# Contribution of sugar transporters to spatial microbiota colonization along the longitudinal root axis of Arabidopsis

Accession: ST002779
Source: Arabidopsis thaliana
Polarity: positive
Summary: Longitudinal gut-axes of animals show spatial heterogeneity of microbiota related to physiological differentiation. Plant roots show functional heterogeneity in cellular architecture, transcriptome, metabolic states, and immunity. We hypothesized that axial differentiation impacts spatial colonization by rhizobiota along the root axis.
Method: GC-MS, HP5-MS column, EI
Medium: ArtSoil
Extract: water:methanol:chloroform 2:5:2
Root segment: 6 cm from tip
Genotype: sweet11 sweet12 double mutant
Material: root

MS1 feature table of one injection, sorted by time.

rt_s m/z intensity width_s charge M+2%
507 100.0 2.6e3 2 - -
507 146.1 3.6e3 2 - -
507 219.1 2.6e3 1 1 -
507 159.0 2.0e3 2 - -
507 99.0 1.5e3 3 - -
507 234.0 1.5e3 1 1 -
507 85.0 3.5e3 2 - -
507 84.0 1.6e3 2 - -
507 141.0 1.2e3 2 - -
507 67.0 1.9e3 4 - -
507 109.0 1.2e3 5 - -
508 129.0 6.4e3 2 - -
508 145.0 3.4e3 2 - -
508 157.0 3.0e3 2 - -
508 173.0 1.2e3 2 - -
509 302.0 1.1e3 2 - -
509 314.0 1.1e3 2 - -
509 70.0 3.6e3 2 - -
509 98.1 3.1e3 1 - -
509 83.0 1.3e3 8 - -
509 95.1 1.0e3 2 - -
510 125.1 2.2e3 2 - -
510 265.0 9.7e2 2 - -
510 171.1 3.9e3 2 - -
510 211.0 2.8e3 2 1 -
510 205.0 1.4e3 2 - -
510 172.0 1.1e3 1 - -
511 112.0 1.1e3 2 - -
511 186.0 1.5e3 2 - -
512 164.9 1.5e3 2 - -
512 96.0 1.9e3 4 - -
513 193.0 2.7e3 2 - -
513 283.0 3.6e3 2 1 29
513 210.9 2.0e3 2 - -
513 225.0 1.6e3 2 1 -
514 117.0 4.4e3 4 - -
514 87.0 3.7e3 2 - -
514 188.0 2.3e3 2 - -
514 119.0 2.0e3 3 - -
514 114.0 3.7e3 2 - -
